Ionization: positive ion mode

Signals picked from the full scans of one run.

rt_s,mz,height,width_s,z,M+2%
274,369.129,9.1e0,11,-,-
274,102.964,8.1e0,6,-,-
275,326.162,1.2e1,12,-,-
276,129.058,2.0e1,8,-,-
277,802.080,1.9e1,8,-,-
277,119.961,1.8e1,11,-,-
279,606.263,1.9e1,7,-,-
280,298.869,1.1e1,5,-,-
281,108.964,1.9e1,18,-,-
282,561.089,2.3e1,8,-,-
282,126.973,1.6e1,7,-,-
282,147.959,1.2e1,8,-,-
282,124.963,9.1e0,11,-,-
283,178.994,1.5e1,8,-,-
283,297.086,1.2e1,10,-,-
284,112.018,1.6e1,7,-,-
284,313.911,1.3e1,10,-,-
284,146.062,7.1e0,14,-,-
285,128.957,2.3e1,15,-,-
285,514.236,2.1e1,4,-,-
285,540.015,1.3e1,10,-,-
286,108.517,9.1e0,18,-,-
287,156.977,1.6e1,9,-,-
288,538.012,1.7e1,8,-,-
289,223.065,2.7e1,4,-,-
289,130.970,2.1e1,13,-,-
290,297.091,1.5e1,8,-,-
290,181.925,7.1e0,7,-,-
291,785.239,1.3e1,4,-,-
291,235.188,9.1e0,7,-,-
292,175.044,1.9e1,9,-,-
292,473.209,1.4e1,8,-,-
292,171.156,8.1e0,8,-,-
293,182.967,2.3e1,12,-,-
293,129.056,9.1e0,12,-,-
294,142.994,1.7e1,8,-,-
294,108.967,1.5e1,11,-,-
295,178.997,1.5e1,8,-,-
295,112.961,1.4e1,6,-,-
296,125.966,2.4e1,19,-,-
296,309.165,1.2e1,8,-,-
300,546.028,2.9e1,5,-,-
300,609.041,2.8e1,5,-,-
300,1170.999,2.8e1,4,-,-
300,447.049,2.4e1,4,-,-
301,369.126,2.6e1,10,-,-
301,158.003,1.8e1,13,-,-
306,137.969,2.5e1,13,-,-
306,562.200,5.1e0,6,-,-
307,126.973,9.1e0,11,-,-
308,154.973,2.8e1,14,-,-
308,142.988,2.5e1,8,-,-
309,130.969,1.6e1,14,-,-
310,195.922,6.9e0,4,-,-
311,553.029,1.7e1,7,-,-
311,128.952,1.5e1,10,-,-
311,110.981,9.1e0,11,-,-
312,119.963,1.3e1,12,-,-
312,187.927,1.0e1,7,-,-
314,132.048,1.0e1,9,-,-
315,1110.040,2.8e1,4,-,-
315,517.030,2.7e1,4,-,-
316,689.995,1.9e1,6,-,-
317,220.090,2.8e1,6,-,-
319,128.956,2.0e1,7,-,-
320,156.969,1.1e1,9,-,-
320,108.517,9.1e0,8,-,-
320,161.973,7.1e0,24,-,-
321,554.027,1.9e1,16,-,-
321,185.930,1.3e1,7,-,-
321,105.034,9.7e0,9,-,-
322,826.340,2.3e1,3,-,-
322,782.331,2.1e1,8,-,-
322,112.961,1.6e1,6,-,-
322,384.154,1.2e1,5,-,-
322,155.972,7.1e0,6,-,-
322,101.101,6.1e0,6,-,-
323,779.327,2.9e1,5,-,-
323,114.972,2.1e1,8,-,-
323,108.963,1.8e1,12,-,-
323,109.972,1.4e1,6,-,-
323,224.000,1.0e1,8,-,-
324,298.862,1.4e1,9,-,-
324,153.963,1.2e1,18,-,-
325,550.021,9.1e0,9,-,-
325,158.002,8.3e0,5,-,-
326,154.968,2.5e1,15,-,-
326,119.961,1.6e1,18,-,-
326,297.089,1.5e1,8,-,-
327,142.995,1.9e1,23,-,-
327,536.029,1.3e1,10,-,-
327,142.966,8.3e0,10,-,-
330,125.968,2.9e1,19,-,-
330,147.945,1.2e1,6,-,-
331,128.953,1.7e1,7,-,-
331,124.964,9.6e0,8,-,-
332,795.328,1.0e1,9,-,-
332,809.354,5.8e0,11,-,-
333,126.969,9.1e0,13,-,-
334,112.018,2.3e1,8,-,-
